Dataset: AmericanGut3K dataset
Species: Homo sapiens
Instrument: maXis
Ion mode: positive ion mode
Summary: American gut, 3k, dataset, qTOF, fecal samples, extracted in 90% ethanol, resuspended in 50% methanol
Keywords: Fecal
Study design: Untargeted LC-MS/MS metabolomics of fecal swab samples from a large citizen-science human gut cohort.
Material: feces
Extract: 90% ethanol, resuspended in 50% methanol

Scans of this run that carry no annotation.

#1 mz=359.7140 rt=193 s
MZ	RA
80.054	54
89.059	1000
133.085	706
134.088	63
144.077	486
146.096	49
155.101	116
166.090	532
175.096	79
177.113	365
188.104	298
199.125	67
207.054	88
210.117	234
221.140	127
232.127	116
233.071	67
254.137	52
265.164	68
276.158	52
277.096	49
283.176	89
337.172	54
340.207	50
340.712	179
341.215	57
351.202	400
351.700	178

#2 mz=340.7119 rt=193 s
MZ	RA
80.054	147
87.042	24
89.059	923
90.060	36
102.068	231
111.073	30
120.080	28
124.080	271
133.085	1000
134.088	54
146.094	155
151.098	41
155.100	263
164.105	44
168.106	28
175.095	21
177.113	527
178.115	47
182.085	20
190.120	23
195.123	23
199.127	66
221.139	150
239.149	25
243.148	40
265.160	36

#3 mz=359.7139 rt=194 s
MZ	RA
80.054	49
89.059	1000
102.064	48
133.086	779
134.088	76
144.077	396
145.081	53
166.091	161
175.098	43
177.112	398
188.105	573
207.053	84
210.117	313
221.139	109
232.130	197
233.068	47
240.112	50
251.077	55
254.143	93
329.186	45
337.178	52
340.213	80
340.711	136
341.211	44
349.230	62
351.204	489
351.710	113
352.205	51

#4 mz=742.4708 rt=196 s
MZ	RA
87.044	27
89.059	243
133.086	219
175.096	23
177.112	82
723.435	238
724.441	75
740.380	33
740.465	1000
742.470	103

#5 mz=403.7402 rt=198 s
MZ	RA
89.059	1000
102.069	66
124.081	55
133.086	987
134.091	65
144.077	371
155.099	89
166.091	328
177.112	618
188.105	185
199.127	185
210.116	314
221.140	174
232.129	135
243.150	89
251.077	60
254.150	140
265.166	83
276.158	46
384.238	306
384.740	265
385.233	73
392.757	83
393.241	59
393.752	61
395.226	416
395.726	86
396.233	96

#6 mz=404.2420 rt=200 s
MZ	RA
89.059	1000
90.062	57
133.085	511
144.077	238
155.099	95
166.091	367
177.112	312
178.116	84
188.103	390
196.086	46
199.129	62
210.116	193
232.131	127
240.114	46
254.143	190
276.159	91
277.095	45
283.173	82
351.199	47
373.212	85
381.191	60
384.239	49
384.738	89
393.215	50
393.254	42
395.227	604
395.734	204
396.232	68

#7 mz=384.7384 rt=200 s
MZ	RA
80.054	115
87.042	75
89.059	1000
90.061	29
102.067	207
103.074	27
111.071	58
117.091	36
124.081	169
131.069	41
133.085	853
134.089	27
142.081	20
146.094	161
151.094	24
155.099	339
177.112	506
178.114	21
195.123	22
199.125	86
208.129	35
221.140	123
243.149	30
265.167	40
283.169	22

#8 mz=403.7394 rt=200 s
MZ	RA
89.059	929
102.067	68
124.080	72
133.086	1000
134.090	78
144.076	238
155.099	146
166.090	435
177.112	395
188.105	267
199.123	153
210.116	297
221.140	259
232.131	151
233.068	43
239.147	52
243.154	82
254.145	95
265.163	117
276.157	68
373.217	47
384.239	274
384.735	235
385.244	49
392.749	73
393.247	88
395.227	420
395.731	106

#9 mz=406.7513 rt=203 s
MZ	RA
80.055	56
86.039	23
87.042	88
89.059	1000
90.064	128
103.039	34
111.072	50
117.089	39
124.079	136
131.069	29
133.085	765
134.088	48
146.095	75
155.097	154
164.105	49
177.113	438
178.116	41
190.111	24
199.126	122
221.140	234
243.146	31
289.110	28
299.140	22
321.218	23
335.195	22
341.152	22
363.224	25
399.740	30

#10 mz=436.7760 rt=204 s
MZ	RA
80.053	84
87.042	108
89.059	990
90.062	80
102.067	71
124.079	80
131.069	104
133.085	1000
134.087	88
144.076	140
155.101	186
166.091	115
175.093	42
177.112	696
188.106	89
199.126	206
210.118	59
212.134	46
221.139	479
232.128	50
243.154	112
265.166	166
283.169	39
415.255	40
428.266	147
428.767	53
435.221	279
436.779	54

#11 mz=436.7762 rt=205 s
MZ	RA
80.053	62
87.043	109
89.059	804
102.068	47
124.081	94
131.069	46
133.085	1000
134.090	80
144.077	52
146.094	53
155.100	204
164.108	37
166.090	91
175.094	67
177.112	655
188.105	43
199.125	215
210.117	81
221.138	371
230.152	35
239.151	35
243.151	118
265.163	144
283.178	40
309.188	48
353.211	38
428.263	84
435.218	118

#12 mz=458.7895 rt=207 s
MZ	RA
80.054	55
87.043	101
89.059	1000
90.062	46
102.068	78
133.085	895
134.086	44
144.078	41
155.101	177
166.091	87
175.094	45
177.113	595
178.113	46
188.105	62
199.125	199
208.131	50
210.111	54
221.141	194
222.144	47
232.128	60
243.152	117
265.165	116
309.191	102
450.273	60
450.777	142
451.278	42
457.236	170
458.791	99

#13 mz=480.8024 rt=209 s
MZ	RA
80.054	134
87.045	74
89.059	920
124.081	73
133.086	1000
134.092	116
144.077	64
146.091	73
155.098	162
164.106	59
166.091	93
168.103	104
175.094	104
177.113	581
178.111	63
188.104	122
199.127	200
210.114	57
221.138	385
243.149	115
263.146	62
265.167	115
283.172	57
309.192	120
327.200	70
450.278	59
472.286	142
479.252	312

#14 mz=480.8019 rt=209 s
MZ	RA
80.053	52
87.045	105
89.059	757
102.067	59
107.068	33
124.079	90
133.085	1000
134.090	75
144.075	36
146.094	64
155.099	142
166.088	68
175.095	43
177.113	835
178.112	32
188.103	142
199.125	238
210.116	63
221.139	307
243.153	195
265.168	136
287.684	45
309.187	68
353.217	55
472.294	133
472.791	46
479.251	217
480.800	84

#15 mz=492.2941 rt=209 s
MZ	RA
80.054	69
89.059	1000
102.067	65
133.086	651
134.089	157
144.077	131
155.100	104
166.090	321
175.096	78
177.112	463
188.105	164
210.117	159
221.138	267
232.130	76
243.149	100
252.171	81
254.145	152
265.164	95
276.154	76
472.290	151
472.787	103
480.811	111
481.302	109
481.806	66
483.281	429
483.785	246
484.286	83
489.315	69

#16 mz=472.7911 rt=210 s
MZ	RA
80.052	75
87.043	186
89.058	1000
90.061	79
102.067	136
103.041	62
124.081	240
131.069	64
133.086	939
134.089	103
142.090	52
146.094	59
155.099	276
168.107	60
177.112	577
178.117	50
191.093	38
199.127	188
210.117	51
221.138	285
232.127	42
243.151	63
335.112	43
395.138	43
457.269	81
465.781	74
466.280	43
469.760	43

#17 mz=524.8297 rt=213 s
MZ	RA
80.055	42
87.040	62
89.059	977
124.083	93
131.067	46
133.085	1000
144.077	70
146.095	75
166.090	135
177.112	531
178.114	53
188.106	70
199.125	265
210.122	83
221.141	272
222.141	40
232.134	58
243.151	165
265.164	134
274.174	54
283.177	91
353.217	95
458.783	47
472.293	45
516.311	68
516.810	80
523.276	282
524.830	132

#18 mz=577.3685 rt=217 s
MZ	RA
87.042	100
89.058	745
117.089	76
133.085	1000
144.077	109
155.099	67
166.091	128
175.098	72
177.113	504
178.115	131
188.102	106
193.049	85
210.119	66
221.139	306
232.133	98
243.151	181
265.166	70
274.187	70
295.693	94
547.339	114
560.343	220
560.853	108
568.856	943
569.357	594
569.854	125
571.335	492
571.834	182
577.367	879

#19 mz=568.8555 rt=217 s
MZ	RA
87.042	92
89.059	690
115.074	49
117.089	54
124.079	44
131.069	108
133.086	1000
134.089	54
155.104	79
166.093	130
175.097	71
177.113	448
188.101	114
199.125	113
210.116	160
221.138	240
232.129	63
243.154	195
254.146	79
265.170	123
295.690	127
560.343	159
560.834	63
565.826	33
566.294	34
567.255	35
567.309	141
568.859	172

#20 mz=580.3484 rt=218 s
MZ	RA
89.059	999
102.066	104
131.071	96
133.085	1000
134.090	154
144.079	140
166.089	263
177.110	421
188.106	217
193.049	137
199.127	105
210.115	114
221.138	180
232.130	243
243.148	120
254.143	136
276.155	162
298.172	170
560.345	135
568.855	615
569.357	314
569.862	246
571.334	639
571.836	389
572.339	177
577.370	406
577.867	158
580.353	524

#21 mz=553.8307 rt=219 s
MZ	RA
89.058	734
103.035	225
129.072	116
131.066	133
133.086	1000
155.099	179
166.089	133
177.114	613
188.107	118
195.091	153
199.127	165
210.117	130
221.137	483
231.153	173
238.158	136
240.109	107
283.148	130
295.687	179
317.157	113
375.207	118
397.237	136
445.210	104
449.786	104
528.891	101
538.346	208
546.836	280
547.336	277
549.307	162

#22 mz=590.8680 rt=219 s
MZ	RA
87.043	74
89.059	689
107.070	44
117.085	57
124.080	83
131.070	56
133.085	1000
134.090	64
144.076	60
155.099	64
177.112	520
178.119	59
188.102	66
199.128	154
210.122	48
221.138	221
222.137	56
232.125	57
239.157	49
243.151	187
265.163	128
353.216	57
397.243	89
557.295	49
582.357	81
582.847	63
589.315	182
590.872	164

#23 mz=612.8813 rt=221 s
MZ	RA
87.042	179
89.059	958
102.065	76
124.078	75
133.085	1000
134.090	130
135.096	76
144.076	139
155.097	86
157.085	74
166.091	148
175.098	74
177.112	708
188.104	123
199.126	266
221.138	272
232.128	83
243.154	112
254.144	70
265.171	126
296.190	68
307.181	74
327.205	77
371.227	125
609.353	76
609.848	85
611.327	384
612.881	273

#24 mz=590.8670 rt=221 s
MZ	RA
80.054	94
87.044	160
89.058	519
102.068	77
103.037	189
115.074	60
124.083	62
131.067	112
133.085	1000
147.064	115
155.099	91
175.094	64
177.111	576
178.115	104
191.098	63
199.128	167
221.136	250
232.129	101
243.152	322
265.165	135
277.161	61
283.173	69
287.180	79
309.180	61
397.249	74
582.353	89
589.312	244
590.872	239

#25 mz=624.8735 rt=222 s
MZ	RA
89.058	100
124.080	34
133.085	115
155.099	22
177.112	85
199.126	21
221.138	33
247.932	30
265.168	20
289.945	32
331.955	23
393.972	31
455.991	22
475.992	21
477.990	21
540.006	83
558.017	38
612.888	34
613.389	31
615.362	46
615.866	34
621.394	37
621.892	33
622.028	1000
623.031	213
624.867	28

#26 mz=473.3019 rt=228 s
MZ	RA
89.057	731
102.069	135
124.081	209
133.087	949
144.075	131
151.111	94
155.099	297
159.100	90
166.088	159
168.106	86
177.111	452
188.102	135
195.093	96
199.127	382
210.118	82
215.129	1000
216.130	124
221.139	341
241.143	93
254.145	119
259.153	127
265.166	228
303.191	97
435.260	184
436.272	159
453.267	256
454.280	84
470.283	92

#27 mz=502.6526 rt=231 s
MZ	RA
80.054	113
89.058	946
102.068	204
124.079	127
131.067	98
133.085	1000
134.089	91
144.076	200
146.095	137
155.097	304
166.095	124
168.106	73
177.111	468
188.104	203
196.092	81
199.124	371
213.138	68
221.139	302
232.129	104
243.149	200
254.138	116
265.167	81
276.150	154
287.140	70
309.186	87
353.225	91
423.158	87
482.265	76

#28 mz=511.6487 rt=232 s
MZ	RA
80.053	77
87.043	42
89.060	575
102.068	54
124.085	67
133.086	551
144.077	65
155.098	81
166.090	134
177.112	215
185.118	51
188.104	142
197.117	70
199.125	174
210.118	112
215.128	1000
216.131	81
221.139	91
232.132	85
243.154	79
254.145	77
259.157	118
303.178	118
327.205	44
479.285	318
481.294	47
497.295	338
498.300	63

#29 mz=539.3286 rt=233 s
MZ	RA
80.054	66
87.043	60
89.059	769
117.092	60
124.082	66
133.085	1000
134.088	117
144.077	118
155.099	71
166.090	151
168.108	81
177.109	351
185.118	67
188.102	105
199.123	178
215.126	130
221.137	124
222.142	77
232.130	140
243.154	95
259.151	110
265.155	75
279.821	78
298.162	78
526.666	59
531.998	93
533.014	66
533.996	68

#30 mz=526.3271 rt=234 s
MZ	RA
80.053	135
89.058	644
90.065	82
102.067	100
103.037	105
107.068	82
124.081	200
133.086	1000
134.089	103
144.078	125
146.093	93
155.096	135
168.108	135
177.112	686
185.118	89
188.104	177
199.126	158
200.128	73
210.118	110
215.129	509
221.141	349
232.134	99
243.152	106
252.163	114
259.146	70
265.168	132
276.158	78
303.183	89

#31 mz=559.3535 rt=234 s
MZ	RA
89.058	67
133.085	78
166.086	22
177.114	78
197.115	29
215.128	1000
216.132	72
241.141	25
259.155	154
303.181	133
347.203	44
435.259	36
523.312	155
524.308	41
540.964	23
541.319	168
542.318	65
557.314	30
559.351	89

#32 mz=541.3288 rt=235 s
MZ	RA
80.053	140
87.044	96
89.058	872
102.067	178
124.078	279
131.069	131
133.086	939
144.077	104
155.102	190
166.089	143
168.109	139
175.093	75
177.111	693
188.101	186
210.115	95
215.126	1000
216.132	215
221.137	402
232.132	82
254.144	150
259.155	83
287.169	102
303.176	166
347.206	82
458.316	77
523.313	559
524.319	128
533.656	154

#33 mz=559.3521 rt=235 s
MZ	RA
89.058	127
125.096	30
133.086	160
177.115	91
197.118	50
215.127	1000
216.131	117
217.132	32
259.155	149
303.183	117
347.204	56
391.230	23
435.259	23
479.285	39
523.313	249
524.315	59
541.324	206
542.323	77
543.332	36
557.638	24
559.351	175

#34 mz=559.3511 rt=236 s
MZ	RA
80.053	36
89.059	319
117.092	45
124.081	48
133.085	375
155.102	36
164.105	40
177.110	159
188.103	52
197.114	49
199.128	38
210.117	34
215.128	1000
216.131	108
221.139	78
241.137	35
243.151	31
259.154	143
265.163	34
303.179	140
347.205	73
523.311	201
524.310	63
525.314	41
541.324	313
542.320	89
557.641	45
559.354	196

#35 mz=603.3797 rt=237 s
MZ	RA
89.058	68
125.097	28
133.085	119
177.111	45
197.118	59
215.127	1000
216.132	109
259.155	191
303.179	107
304.190	34
347.207	38
567.339	190
568.345	29
585.349	193
586.351	76
603.378	244

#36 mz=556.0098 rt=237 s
MZ	RA
80.052	93
87.044	57
89.058	484
133.085	353
134.090	39
146.092	68
155.098	49
164.103	55
166.091	93
177.112	381
178.114	39
199.131	129
210.120	79
215.127	1000
216.131	116
221.137	117
222.141	39
232.133	57
243.155	99
259.152	74
303.179	74
347.206	48
523.312	164
523.878	39
524.321	51
541.324	241
548.323	45
549.986	43

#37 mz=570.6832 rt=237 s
MZ	RA
80.055	87
87.042	88
89.059	1000
90.063	149
102.068	147
115.077	84
133.085	985
144.077	237
146.093	79
155.097	87
156.107	108
175.096	152
177.112	857
185.118	108
188.103	243
199.125	387
210.116	114
215.128	696
216.134	160
221.139	237
232.133	117
243.148	110
250.807	87
259.150	104
262.119	97
263.142	79
298.166	105
347.211	87

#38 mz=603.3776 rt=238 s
MZ	RA
89.059	107
133.084	92
177.111	49
189.109	29
197.116	49
215.127	1000
216.131	95
241.140	21
259.153	131
260.156	23
303.181	118
347.206	56
348.208	27
567.338	164
568.337	74
585.349	204
586.354	43
587.357	22
603.379	192

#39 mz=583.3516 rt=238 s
MZ	RA
80.054	88
89.059	771
111.071	87
124.081	135
131.068	76
133.086	628
144.077	121
155.100	174
166.091	167
175.098	69
177.112	312
188.104	70
199.125	118
210.116	97
215.129	1000
216.127	70
221.139	376
256.157	79
259.155	165
265.163	70
303.180	131
347.205	103
391.235	105
479.284	100
567.336	258
576.366	92
578.019	100
578.695	74

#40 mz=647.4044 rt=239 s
MZ	RA
89.059	155
117.093	20
125.098	26
133.084	124
177.113	53
197.119	66
215.127	1000
216.131	84
241.141	35
259.153	163
265.171	25
303.182	130
304.185	31
347.205	98
391.233	22
459.278	21
523.313	45
611.365	163
612.367	63
629.373	306
630.375	114
631.387	26
644.008	27
645.880	23
647.408	525

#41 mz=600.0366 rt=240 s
MZ	RA
80.056	49
89.059	371
103.038	67
124.079	58
131.070	70
133.087	410
144.074	111
155.099	70
177.113	253
199.127	75
210.115	44
215.127	1000
216.130	126
221.140	178
241.140	61
254.145	53
259.155	90
265.149	45
301.844	48
303.185	129
347.208	76
353.219	45
523.309	51
567.340	77
585.343	149
592.351	58
593.026	46
598.026	81

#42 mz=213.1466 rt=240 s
MZ	RA
74.929	71
90.902	45
98.978	119
125.986	122
145.032	102
151.019	108
152.946	97
173.075	57
185.090	68
195.113	77
196.133	97
213.145	1000

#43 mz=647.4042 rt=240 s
MZ	RA
89.059	125
133.085	156
197.117	26
215.084	23
215.128	1000
216.133	128
217.137	27
241.145	42
259.156	187
303.181	120
304.185	29
347.205	64
391.236	28
435.262	31
611.366	120
612.367	36
629.376	190
630.381	89
647.403	338

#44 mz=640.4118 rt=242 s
MZ	RA
80.054	133
87.043	201
89.058	702
90.062	111
102.068	135
111.075	88
124.082	140
133.087	1000
134.091	123
144.076	127
149.099	127
166.090	90
175.097	99
177.113	394
199.124	125
206.128	103
210.120	166
212.131	131
215.126	127
221.012	86
221.139	398
265.166	226
274.186	142
362.193	90
507.134	92
592.321	107
629.395	135
635.059	105

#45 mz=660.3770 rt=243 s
MZ	RA
81.034	158
87.038	114
89.058	345
97.064	117
133.089	244
141.089	111
159.100	120
177.110	165
185.117	225
188.101	184
190.119	120
197.121	184
215.131	930
216.132	256
221.135	123
252.162	117
283.157	123
289.084	142
305.153	120
532.726	130
625.387	222
641.271	114
643.340	114
651.051	133
653.744	127
657.397	222
658.734	158
660.384	1000

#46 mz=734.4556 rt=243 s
MZ	RA
89.057	190
91.055	26
133.088	56
167.040	33
180.145	27
197.120	112
215.128	1000
216.128	135
241.143	58
242.285	26
259.155	114
260.161	41
303.184	232
304.179	59
347.206	58
384.738	30
417.227	26
523.315	39
557.698	31
562.303	26
603.670	35
617.377	48
699.413	108
717.433	71
718.421	55
732.343	32
732.381	39
734.457	987

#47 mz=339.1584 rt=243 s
MZ	RA
87.041	47
91.052	39
95.066	60
113.057	53
117.071	62
118.916	49
130.065	51
149.124	72
158.996	60
166.965	82
197.131	35
199.142	45
215.122	49
219.122	49
243.054	35
253.044	35
259.148	57
261.188	43
277.138	55
279.124	86
281.142	45
298.095	53
304.991	78
323.164	49
332.204	37
337.116	39
337.166	51
339.155	1000

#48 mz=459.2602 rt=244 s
MZ	RA
79.051	48
81.034	42
89.063	56
101.000	58
111.072	48
115.075	44
122.061	42
124.080	96
133.088	157
155.102	56
157.955	43
172.105	56
186.997	43
200.136	46
210.113	56
212.110	56
221.137	40
229.788	43
251.888	50
296.192	48
299.879	72
323.153	42
324.676	40
369.001	48
375.240	46
402.658	67
419.184	52
459.256	1000

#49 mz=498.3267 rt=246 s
MZ	RA
80.054	63
89.058	155
107.082	31
115.077	36
117.090	38
119.081	31
133.087	138
139.115	39
146.092	39
155.105	53
177.114	178
190.106	31
199.132	1000
200.135	176
210.111	33
221.136	36
232.126	65
243.156	51
248.115	31
265.158	42
281.107	49
317.126	30
331.215	38
337.071	41
463.282	91
464.301	40
470.207	37
498.325	178

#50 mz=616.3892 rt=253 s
MZ	RA
80.053	162
89.059	539
133.084	934
139.111	116
177.111	425
180.102	753
181.106	288
199.112	142
210.115	116
210.918	126
221.138	215
229.143	957
230.148	148
255.146	121
273.170	180
305.186	249
317.193	153
331.958	119
361.226	116
393.977	142
492.817	119
582.355	119
599.368	411
601.366	119
613.334	137
613.367	171
614.362	189
616.396	1000

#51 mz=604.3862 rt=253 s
MZ	RA
80.056	150
89.060	364
103.037	82
124.085	208
133.085	350
144.077	146
147.092	76
155.113	93
174.091	101
177.110	95
195.088	91
199.133	1000
200.137	228
208.136	80
221.139	165
229.151	84
243.147	86
257.821	76
265.167	163
288.931	76
301.154	156
309.191	80
503.299	82
507.336	82
551.316	86
551.346	200
552.353	78
570.357	101
